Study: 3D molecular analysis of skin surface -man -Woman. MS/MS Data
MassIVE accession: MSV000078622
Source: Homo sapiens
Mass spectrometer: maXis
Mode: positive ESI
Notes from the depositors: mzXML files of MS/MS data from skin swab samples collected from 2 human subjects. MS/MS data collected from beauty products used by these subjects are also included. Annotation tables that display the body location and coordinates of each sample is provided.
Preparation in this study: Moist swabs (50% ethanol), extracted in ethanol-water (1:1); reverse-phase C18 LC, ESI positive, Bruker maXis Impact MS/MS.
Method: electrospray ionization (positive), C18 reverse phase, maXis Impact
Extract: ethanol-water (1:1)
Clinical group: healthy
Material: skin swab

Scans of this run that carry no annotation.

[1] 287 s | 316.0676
strong (>30%): 115.063 131.005 139.086 145.099 149.065 230.052 242.126 247.009 255.934 258.065 273.121 280.091 291.159 314.203
medium (5-30%): 244.265

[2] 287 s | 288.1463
strong (>30%): 104.084 107.090 115.076 135.000 158.117 167.865 171.127 188.140 192.125 193.995 208.756 211.193 236.239 250.100 254.250 271.188 272.263 273.221

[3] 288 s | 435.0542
strong (>30%): 124.079 232.146 260.012 272.155 315.114 317.177 320.952 327.128 338.190 363.026 369.286 375.095 377.894 388.949 389.691 405.255 433.195 433.248

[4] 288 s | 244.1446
strong (>30%): 168.061 183.128 201.141 209.156 215.179 226.127 227.017 227.125 228.164 233.078 242.176

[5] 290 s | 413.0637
strong (>30%): 226.942 242.201 258.113 267.162 292.053 295.218 296.871 305.092 322.212 342.342 351.083 357.240 359.131 389.204 394.297 411.228 411.274 411.349

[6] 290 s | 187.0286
strong (>30%): 105.934 123.015 143.961 144.004 145.933 163.940 164.121 171.082 185.039 185.115

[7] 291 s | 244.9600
strong (>30%): 120.112 123.042 129.121 131.007 135.003 146.062 171.127 172.075 210.153 225.033 225.144 227.200 243.072
medium (5-30%): 169.846

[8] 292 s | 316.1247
strong (>30%): 125.099 144.994 180.991 186.879 228.137 257.110 277.178 279.191 280.195 281.248
medium (5-30%): 82.050 263.121

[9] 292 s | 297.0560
strong (>30%): 163.083 199.007 210.935 215.971 216.208 227.062 228.071 239.236 257.248 258.247 266.138 272.053 279.190 295.183
medium (5-30%): 123.088 257.273 267.123 276.261

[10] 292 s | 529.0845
strong (>30%): 124.082 135.000 192.109 231.162 249.072 265.172 317.184 356.000 359.195 378.200 391.284 393.274 396.085 477.364 510.346 512.362 527.292 527.349

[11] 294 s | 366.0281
strong (>30%): 144.094 156.032 158.929 167.146 175.151 177.005 197.117 207.140 210.973 213.047 253.070 279.253 296.090 323.234 345.065 348.158 357.707 363.181

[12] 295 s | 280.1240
strong (>30%): 111.118 121.098 129.071 129.117 141.060 155.111 164.902 184.080 191.029 197.097 221.042 232.170 236.120 261.104 278.179 278.256
medium (5-30%): 142.932 251.821

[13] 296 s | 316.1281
strong (>30%): 280.262
medium (5-30%): 109.099 134.998 204.929 214.217 214.925 217.121 226.082 248.236 250.251 251.284 252.266 268.262 278.236 281.268 298.267 299.211 314.206

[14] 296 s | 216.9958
strong (>30%): 127.047 144.068 155.858 159.919 177.007 180.966 215.085

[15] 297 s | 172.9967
strong (>30%): 112.957 129.015 132.007 141.098 142.073 171.080

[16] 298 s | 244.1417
strong (>30%): 107.973 132.987 172.101 172.864 203.093 212.142
medium (5-30%): 152.869 189.095

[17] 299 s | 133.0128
strong (>30%): 80.057 105.061 107.078 112.029 114.106 115.089 115.985 117.046 118.052 121.091 129.866 131.059

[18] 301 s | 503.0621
strong (>30%): 100.993 111.085 146.096 166.971 193.227 249.115 265.920 276.009 330.964 353.245 373.235 383.228 428.201 441.062 459.216 485.274 496.748 501.277

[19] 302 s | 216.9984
strong (>30%): 113.960 138.109 145.097 164.098 172.018 172.932 174.070 186.091 199.114 213.096 215.072

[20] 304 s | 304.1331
strong (>30%): 123.114 139.888 223.136 231.979 268.260 280.938 285.166 286.276 287.279 295.700
medium (5-30%): 135.005 153.014 222.230 244.949 252.244

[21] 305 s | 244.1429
strong (>30%): 94.057 128.958 154.824 174.998 178.132 212.128 226.256 242.133
medium (5-30%): 94.071

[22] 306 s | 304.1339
strong (>30%): 113.059 173.087 173.119 203.085 232.875 242.962 245.005 250.241 256.262 259.233 266.038 268.264 268.290 269.265 286.272 286.300 287.276 302.251

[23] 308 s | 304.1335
strong (>30%): 125.094 130.998 147.081 156.944 213.963 217.218 237.017 262.921 263.005 268.259 277.215 285.277 286.273 287.284 289.098 297.777 302.279
medium (5-30%): 237.197

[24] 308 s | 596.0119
strong (>30%): 193.120 209.110 210.118 211.152 243.149 271.112 277.162 410.238 419.202 444.094 485.182 495.241 510.827 591.496 593.326 593.666 593.855 594.282

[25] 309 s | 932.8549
strong (>30%): 159.045 355.167 375.003 406.932 409.026 523.244 540.991 685.221 697.107 770.889 787.459 802.220 822.041 844.785 845.005 850.956 856.410 867.048

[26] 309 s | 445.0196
strong (>30%): 100.052 118.011 207.132 221.081 276.136 303.006 312.182 326.196 355.103 387.244 399.141 399.233 413.206 415.349 425.263 434.737 442.244 442.355

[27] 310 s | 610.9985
strong (>30%): 171.103 177.111 243.141 417.400 459.094 460.216 460.669 461.143 487.522 500.972 505.239 511.944 520.744 583.244 589.524 591.274 591.758 609.301

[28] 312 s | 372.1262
strong (>30%): 99.005 135.003 176.074 187.122 239.012 253.218 254.230 284.901 293.180 296.162 314.193 325.965 333.152
medium (5-30%): 148.832 235.946 285.143 295.180 305.826

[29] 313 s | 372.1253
strong (>30%): 253.215 254.218
medium (5-30%): 109.101 113.097 179.145 223.091 232.140 241.931 248.046 249.974 268.285 271.070 291.169 298.285 306.017 322.998 336.089 349.159

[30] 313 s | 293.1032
strong (>30%): 160.136
medium (5-30%): 96.083 108.081 108.952 124.052 155.104 158.115 159.127 160.007 160.173 161.064 161.138 168.169 203.017 246.075 273.222 273.256 291.183

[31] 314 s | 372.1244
strong (>30%): 153.088 169.978 192.879 218.117 227.131 253.216 344.662 364.198
medium (5-30%): 227.251 229.009 245.077 254.240 267.155 277.152 298.021 311.237 313.932 370.224

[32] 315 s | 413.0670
strong (>30%): 163.147 187.062 203.914 208.064 230.908 241.097 261.001 328.068 333.068 336.217 353.309 375.889 388.216 393.262 396.200 397.262 411.210 411.339

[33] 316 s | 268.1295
strong (>30%): 91.055 98.978 123.114 153.128 223.127 238.259 266.184

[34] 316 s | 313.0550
strong (>30%): 94.936 113.097 161.099 163.969 190.999 227.053 254.862 294.210 311.187 311.282
medium (5-30%): 115.038 237.078 293.187

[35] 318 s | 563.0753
strong (>30%): 135.014 169.120 221.774 265.104 284.999 294.009 346.201 354.219 401.239 415.000 466.268 471.114 487.575 510.499 533.339 536.132 560.832 561.333

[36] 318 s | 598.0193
strong (>30%): 169.087 182.125 203.110 265.007 280.991 367.239 400.980 409.279 419.952 425.172 427.165 437.191 494.312 495.270 503.268 536.312 565.450 579.674

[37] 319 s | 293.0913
strong (>30%): 160.134 161.138 245.093 247.116 249.138
medium (5-30%): 142.164 155.030 166.910 181.964 214.001 231.138 235.167 253.137 273.243 291.200
weak (<5%): 173.045

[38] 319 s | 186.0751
strong (>30%): 115.968 126.991 128.112 143.105 144.061 145.933 146.896 158.072 170.015 170.058 178.962

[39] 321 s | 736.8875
strong (>30%): 119.087 168.118 273.089 318.294 322.308 324.004 397.108 411.255 412.228 437.202 438.197 469.156 492.063 521.361 648.222 678.813 689.729 723.337

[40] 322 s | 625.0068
strong (>30%): 107.088 133.093 177.116 246.931 254.160 266.886 275.217 305.895 338.103 339.179 351.848 437.185 455.234 589.311 621.404 622.753 623.373 623.405

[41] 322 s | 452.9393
strong (>30%): 232.966 247.990 250.995 266.187 311.058 327.294 329.244 336.174 349.196 363.986 391.241 391.930 413.153 413.268 429.508 450.339 451.265 451.374

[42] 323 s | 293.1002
strong (>30%): 102.096 142.121 142.948 160.133 161.138 232.113 275.161 277.215 291.192
medium (5-30%): 98.063 117.070 127.973 141.124 251.102 263.267 273.220 274.221 276.083

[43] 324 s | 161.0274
strong (>30%): 80.008 100.074 115.966 117.937 118.052 122.070 133.079 142.969 144.992 146.088
medium (5-30%): 120.108

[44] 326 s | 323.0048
strong (>30%): 107.047 129.119 133.070 144.056 151.076 153.071 176.082 182.929 192.912 193.098 195.079 236.086 285.301 297.805 300.987 305.149 313.752 321.208

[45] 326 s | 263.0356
strong (>30%): 131.003 198.034 205.086 261.131
medium (5-30%): 115.038 128.992 135.003 143.844 186.967 203.005 222.124 261.188

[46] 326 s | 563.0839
strong (>30%): 125.099 183.144 221.134 247.075 299.676 328.093 435.206 436.083 447.274 480.281 484.311 500.985 519.917 527.344 544.951 560.201 560.347 561.346

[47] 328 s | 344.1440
strong (>30%): 278.281 308.292 309.297
medium (5-30%): 131.000 135.102 151.992 159.065 201.997 227.098 236.166 252.181 263.308 271.188 289.136 291.278 297.146 299.373 306.264

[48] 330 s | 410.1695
strong (>30%): 111.083 121.102 199.097 225.891 249.848 282.097 334.115 340.948 355.145 360.007 363.405 364.981 368.216 369.428 376.324 377.342 389.252 408.201

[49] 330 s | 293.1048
strong (>30%): 160.133 161.137 273.215
medium (5-30%): 106.086 107.084 111.081 121.035 140.105 142.128 183.098 233.005 235.949 256.265 267.950 277.218 278.123 285.274 291.195

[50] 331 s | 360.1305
strong (>30%): 133.102 145.100 153.091 154.899 227.062 227.200 245.080 255.231 264.139 269.153 274.142 315.181 315.924 330.191 353.133 357.229 358.226 358.283

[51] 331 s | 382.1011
strong (>30%): 143.107 211.224 227.056 231.059 257.886 262.247 263.160 315.139 337.207 343.116 361.954 365.236 366.252 380.219
medium (5-30%): 133.866 258.717

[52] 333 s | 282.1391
strong (>30%): 117.894 153.162 163.048 192.959 195.183 233.054 238.272 250.059 252.270 264.272 272.224
medium (5-30%): 198.116 255.288 271.293

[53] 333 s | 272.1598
strong (>30%): 100.936 111.919 133.118 151.115 158.960 160.023 164.992 184.004 193.153 203.068 203.142 214.919 235.982 253.213 270.147 270.310
medium (5-30%): 158.982

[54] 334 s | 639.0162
strong (>30%): 227.113 243.171 254.145 283.131 285.231 337.109 477.073 511.876 547.882 583.759 635.359
medium (5-30%): 103.078 216.902 219.097 225.022 272.073 338.107 387.859

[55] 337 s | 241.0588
strong (>30%): 94.980 203.195 225.090 228.134 239.083

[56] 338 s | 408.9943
strong (>30%): 149.106 213.146 227.134 261.059 263.108 265.000 271.174 293.920 308.099 311.180 328.388 343.141 343.920 368.265 379.714 391.165 407.192 407.257

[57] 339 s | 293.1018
strong (>30%): 134.915 142.127 160.135 167.136 210.011 254.014 273.213
medium (5-30%): 107.049 107.969 133.969 159.122 161.137 210.179 212.908 229.115 237.179 265.162 291.224

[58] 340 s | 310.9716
strong (>30%): 107.051 127.112 142.940 159.140 182.157 202.988 220.921 227.110 233.154 257.132 263.880 277.218 281.151 293.215 296.313 309.132 309.205 309.291

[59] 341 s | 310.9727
strong (>30%): 91.067 136.052 142.939 145.020 161.099 171.116 211.132 248.899 252.007 253.070 263.002 290.097
medium (5-30%): 290.152

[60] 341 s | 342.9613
strong (>30%): 119.968 125.096 155.106 198.152 259.858 295.960 300.110 301.180 305.234 306.274 323.123 328.363 341.271

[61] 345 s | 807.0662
strong (>30%): 158.010 158.964 299.063 311.121 369.894 414.975 428.267 439.768 450.090 576.730 627.385 627.634 641.555 657.174 673.373 676.889 803.454 805.435

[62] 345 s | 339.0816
strong (>30%): 198.180 203.056 212.861 244.993 254.935 299.163 320.292 332.171 336.195 337.071 337.103 337.188 337.233
medium (5-30%): 294.271

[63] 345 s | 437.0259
strong (>30%): 153.091 175.130 199.168 234.980 235.048 293.190 299.738 322.144 336.922 337.133 340.100 355.212 394.052 403.250 415.190 434.255 435.248 435.297

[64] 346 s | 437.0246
strong (>30%): 247.037 291.791 303.287 343.134 344.884 357.141 378.153 392.225 393.211 398.985 411.004 414.165 417.858 435.276
medium (5-30%): 253.067 331.845 394.115 412.296

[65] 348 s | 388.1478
strong (>30%): 102.096 103.025 120.905 149.021 222.028 235.136 269.249 270.252 273.052 296.135 305.175 345.180 346.219 351.203 367.926 385.921 386.167 386.326

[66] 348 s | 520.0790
strong (>30%): 117.076 160.816 163.045 184.068 229.932 230.083 264.129 277.208 325.966 328.165 427.142 467.269 477.990 492.906 504.340 517.272 517.311 518.180

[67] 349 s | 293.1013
strong (>30%): 160.134 273.216 291.201
medium (5-30%): 98.091 106.008 115.961 138.105 142.122 151.113 154.963 158.117 161.142 199.994 219.176 235.054 248.040 253.010 258.849

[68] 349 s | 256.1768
strong (>30%): 157.023 165.071 183.988 193.994 195.002 196.104 199.089 230.805 236.010 237.164 237.200 239.203
medium (5-30%): 219.209 236.160

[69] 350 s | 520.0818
strong (>30%): 93.039 173.108 184.077 265.162 325.137 358.035 389.919 395.251 445.311 448.176 449.234 462.267 472.083 499.329 500.001 517.311 517.964 518.344

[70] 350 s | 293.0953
strong (>30%): 160.135 291.207
medium (5-30%): 102.092 107.055 136.103 144.095 157.106 159.824 162.170 176.022 189.046 204.204 211.011 234.152 246.135 247.176 256.007 278.276

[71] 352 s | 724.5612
strong (>30%): 133.084 163.114 219.103 243.110 317.858 387.777 417.099 437.976 610.081 662.984 685.435 690.215 691.910 707.462 721.931 722.022 722.404 722.920

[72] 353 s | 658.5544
strong (>30%): 117.087 166.088 171.124 201.110 402.112 402.751 427.173 429.236 455.192 467.231 506.317 522.957 524.032 540.815 638.294 653.273 656.374 656.905

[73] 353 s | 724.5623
strong (>30%): 177.106 221.146 305.676 330.194 505.283 521.988 522.243 561.336 569.319 578.601 658.911 681.309 693.387 700.542 721.406 722.422 722.456 724.558

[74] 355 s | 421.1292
strong (>30%): 126.056 209.070 232.146 254.195 281.005 296.298 300.887 313.223 318.281 341.220 349.024 353.261 363.332 377.032 401.263 405.800 419.198 419.272
